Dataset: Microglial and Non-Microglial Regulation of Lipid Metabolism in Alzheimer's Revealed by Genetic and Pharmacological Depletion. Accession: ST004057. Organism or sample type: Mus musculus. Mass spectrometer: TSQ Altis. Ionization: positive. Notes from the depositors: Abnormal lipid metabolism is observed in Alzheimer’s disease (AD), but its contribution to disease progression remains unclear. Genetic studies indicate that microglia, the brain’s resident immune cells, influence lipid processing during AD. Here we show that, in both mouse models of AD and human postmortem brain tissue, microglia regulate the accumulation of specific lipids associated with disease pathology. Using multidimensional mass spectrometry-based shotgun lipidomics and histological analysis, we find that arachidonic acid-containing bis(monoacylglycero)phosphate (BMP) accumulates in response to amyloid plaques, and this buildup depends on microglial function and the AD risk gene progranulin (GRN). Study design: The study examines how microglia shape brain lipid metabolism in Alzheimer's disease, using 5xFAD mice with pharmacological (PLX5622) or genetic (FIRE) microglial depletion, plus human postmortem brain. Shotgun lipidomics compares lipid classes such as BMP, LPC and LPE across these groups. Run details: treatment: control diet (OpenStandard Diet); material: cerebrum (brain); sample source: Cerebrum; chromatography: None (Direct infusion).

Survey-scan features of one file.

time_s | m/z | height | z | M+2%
27 | 665.3 | 2.0e5 | - | -
27 | 532.0 | 1.9e5 | - | -
27 | 543.9 | 1.7e5 | - | -
28 | 623.2 | 5.9e5 | - | -
28 | 829.5 | 3.8e5 | - | -
28 | 711.0 | 3.4e5 | - | -
28 | 667.2 | 2.6e5 | - | -
28 | 966.5 | 2.6e5 | - | -
28 | 939.1 | 2.4e5 | - | -
28 | 876.5 | 2.1e5 | - | -
28 | 637.7 | 1.7e5 | - | -
29 | 932.6 | 3.5e5 | - | -
29 | 551.4 | 2.9e5 | - | -
29 | 824.1 | 2.9e5 | - | -
29 | 727.7 | 2.7e5 | - | -
29 | 708.2 | 2.7e5 | - | -
29 | 958.1 | 2.7e5 | - | -
29 | 854.1 | 2.6e5 | - | -
29 | 881.1 | 2.3e5 | - | -
30 | 911.7 | 6.0e5 | - | -
30 | 870.6 | 2.9e5 | - | -
30 | 938.2 | 2.5e5 | - | -
30 | 973.7 | 2.5e5 | - | -
30 | 977.7 | 2.4e5 | - | -
31 | 538.4 | 2.8e5 | - | -
31 | 944.2 | 2.8e5 | - | -
31 | 913.1 | 2.7e5 | - | -
31 | 561.8 | 1.9e5 | - | -
31 | 960.3 | 1.9e5 | - | -
32 | 642.4 | 4.0e5 | - | -
32 | 936.9 | 3.5e5 | - | -
32 | 939.7 | 3.1e5 | - | -
32 | 565.1 | 2.9e5 | - | -
32 | 989.3 | 2.3e5 | - | -
32 | 619.6 | 2.2e5 | - | -
33 | 515.2 | 5.9e5 | - | -
33 | 748.1 | 3.3e5 | - | -
33 | 941.9 | 3.1e5 | - | -
33 | 618.6 | 3.1e5 | - | -
33 | 657.6 | 2.7e5 | - | -
33 | 940.3 | 2.5e5 | - | -
33 | 882.6 | 2.5e5 | - | -
33 | 733.3 | 2.4e5 | - | -
33 | 987.9 | 2.2e5 | - | -
33 | 981.6 | 2.2e5 | - | -
33 | 950.8 | 1.9e5 | - | -
33 | 955.1 | 1.8e5 | - | -
34 | 959.5 | 4.3e5 | - | -
34 | 883.3 | 2.7e5 | - | -
34 | 969.1 | 2.6e5 | - | -
34 | 929.0 | 2.4e5 | - | -
34 | 980.0 | 2.3e5 | - | -
34 | 677.2 | 2.2e5 | - | -
35 | 644.1 | 4.2e5 | - | -
35 | 990.3 | 2.6e5 | - | -
35 | 880.2 | 2.5e5 | - | -
35 | 973.2 | 2.5e5 | - | -
35 | 878.5 | 2.4e5 | - | -
35 | 928.0 | 2.4e5 | - | -
35 | 937.4 | 2.3e5 | - | -
35 | 992.8 | 2.2e5 | - | -
35 | 984.5 | 2.2e5 | - | -
35 | 885.0 | 2.1e5 | - | -
36 | 674.6 | 7.0e5 | - | -
36 | 892.2 | 2.6e5 | - | -
36 | 907.4 | 2.3e5 | - | -
36 | 987.1 | 1.9e5 | - | -
37 | 830.7 | 6.4e5 | - | -
37 | 957.6 | 3.1e5 | 1 | -
37 | 703.2 | 2.5e5 | - | -
37 | 533.5 | 2.2e5 | - | -
37 | 851.0 | 2.0e5 | - | -
37 | 934.0 | 2.0e5 | - | -
38 | 893.5 | 3.5e5 | - | -
38 | 983.2 | 2.6e5 | - | -
38 | 978.9 | 2.3e5 | - | -
38 | 926.0 | 2.2e5 | - | -
39 | 719.6 | 4.4e5 | - | -
39 | 867.7 | 4.0e5 | - | -
39 | 962.2 | 2.4e5 | - | -
39 | 890.9 | 2.0e5 | - | -
39 | 859.3 | 1.8e5 | - | -
40 | 884.0 | 3.3e5 | - | -
40 | 886.4 | 3.0e5 | - | -
41 | 777.6 | 5.6e5 | - | -
41 | 972.1 | 3.7e5 | - | -
41 | 869.4 | 2.7e5 | - | -
41 | 965.1 | 2.4e5 | - | -
41 | 936.4 | 2.4e5 | - | -
41 | 977.1 | 2.2e5 | - | -
41 | 890.1 | 1.9e5 | - | -
42 | 940.0 | 2.6e5 | - | -
42 | 593.0 | 2.5e5 | - | -
42 | 986.6 | 2.4e5 | - | -
42 | 881.2 | 2.3e5 | - | -
42 | 991.2 | 2.3e5 | - | -
42 | 934.6 | 2.3e5 | - | -
42 | 950.3 | 2.3e5 | - | -
42 | 865.1 | 1.8e5 | - | -
43 | 956.0 | 3.2e5 | - | -
43 | 935.7 | 3.2e5 | - | -
43 | 997.0 | 2.8e5 | - | -
43 | 844.2 | 2.8e5 | - | -
43 | 970.6 | 2.7e5 | - | -
43 | 908.4 | 2.6e5 | 1 | -
43 | 991.9 | 2.5e5 | 1 | -
43 | 916.5 | 2.3e5 | - | -
43 | 877.5 | 2.2e5 | - | -
43 | 919.4 | 2.2e5 | - | -
43 | 861.6 | 2.1e5 | - | -
43 | 586.5 | 2.1e5 | - | -
43 | 897.2 | 1.9e5 | - | -
43 | 622.6 | 1.7e5 | - | -
44 | 715.2 | 3.2e5 | - | -
44 | 837.3 | 2.7e5 | - | -
44 | 926.7 | 2.5e5 | - | -
44 | 955.6 | 2.5e5 | - | -
44 | 745.2 | 2.1e5 | - | -
44 | 620.3 | 1.9e5 | - | -
44 | 561.1 | 1.8e5 | - | -
44 | 666.7 | 1.8e5 | - | -
45 | 873.8 | 2.9e5 | - | -
45 | 968.1 | 2.8e5 | - | -
45 | 614.6 | 2.5e5 | - | -
45 | 852.2 | 2.4e5 | - | -
45 | 917.1 | 2.4e5 | - | -
45 | 863.1 | 1.8e5 | - | -
45 | 664.6 | 1.7e5 | - | -
46 | 971.0 | 3.0e5 | - | -
46 | 969.0 | 2.9e5 | - | -
46 | 987.5 | 2.4e5 | 1 | -
46 | 985.3 | 2.4e5 | - | -
46 | 921.7 | 2.4e5 | - | -
46 | 890.5 | 2.3e5 | - | -
46 | 978.1 | 2.3e5 | - | -
46 | 952.0 | 2.2e5 | - | -
46 | 728.9 | 2.0e5 | - | -
46 | 947.4 | 2.0e5 | - | -
47 | 589.6 | 2.3e5 | - | -
47 | 934.2 | 2.1e5 | - | -
47 | 966.1 | 2.1e5 | - | -
47 | 590.5 | 2.0e5 | - | -
47 | 975.8 | 1.9e5 | - | -
47 | 608.4 | 1.7e5 | - | -
48 | 844.7 | 6.7e5 | 1 | -
48 | 865.5 | 2.8e5 | - | -
48 | 866.3 | 2.5e5 | - | -
48 | 868.3 | 2.5e5 | - | -
48 | 907.9 | 2.5e5 | - | -
48 | 923.0 | 2.4e5 | - | -
48 | 962.6 | 2.3e5 | - | -
48 | 960.3 | 2.3e5 | - | -
48 | 989.2 | 1.9e5 | - | -
49 | 648.4 | 3.1e5 | - | -
49 | 526.3 | 3.1e5 | - | -
49 | 929.4 | 3.0e5 | - | -
49 | 919.9 | 2.9e5 | - | -
49 | 908.9 | 2.4e5 | - | -
49 | 924.7 | 2.2e5 | - | -
49 | 558.3 | 2.1e5 | - | -
49 | 666.3 | 1.7e5 | - | -
49 | 609.6 | 1.7e5 | - | -
50 | 515.3 | 6.2e5 | - | -
50 | 884.5 | 3.2e5 | - | -
50 | 914.2 | 3.1e5 | - | -
50 | 968.7 | 2.4e5 | - | -
50 | 582.5 | 2.3e5 | - | -
50 | 862.0 | 2.2e5 | - | -
50 | 956.6 | 2.1e5 | - | -
50 | 944.4 | 2.0e5 | - | -
50 | 610.8 | 2.0e5 | - | -
50 | 665.5 | 1.8e5 | - | -
51 | 726.5 | 5.0e5 | - | -
51 | 959.8 | 2.5e5 | - | -
51 | 981.7 | 2.3e5 | - | -
52 | 824.2 | 2.9e5 | - | -
52 | 871.4 | 2.8e5 | - | -
52 | 866.7 | 2.7e5 | - | -
52 | 851.9 | 2.6e5 | - | -
52 | 550.8 | 2.5e5 | - | -
52 | 957.0 | 2.4e5 | - | -
52 | 918.4 | 2.4e5 | - | -
52 | 994.8 | 2.3e5 | - | -
52 | 995.5 | 2.2e5 | 1 | -
53 | 824.7 | 7.6e5 | - | -
53 | 825.5 | 6.5e5 | - | -
53 | 686.6 | 3.5e5 | - | -
53 | 932.3 | 2.8e5 | - | -
53 | 933.6 | 2.4e5 | - | -
53 | 974.3 | 2.3e5 | - | -
53 | 879.1 | 2.1e5 | - | -
54 | 748.2 | 4.3e5 | - | -
54 | 858.4 | 3.4e5 | - | -
54 | 941.0 | 2.9e5 | - | -
54 | 982.7 | 2.8e5 | 1 | -
54 | 623.5 | 2.7e5 | - | -
54 | 992.6 | 2.4e5 | - | -
54 | 919.5 | 2.4e5 | - | -
54 | 565.4 | 2.3e5 | - | -
54 | 874.4 | 2.3e5 | 1 | -
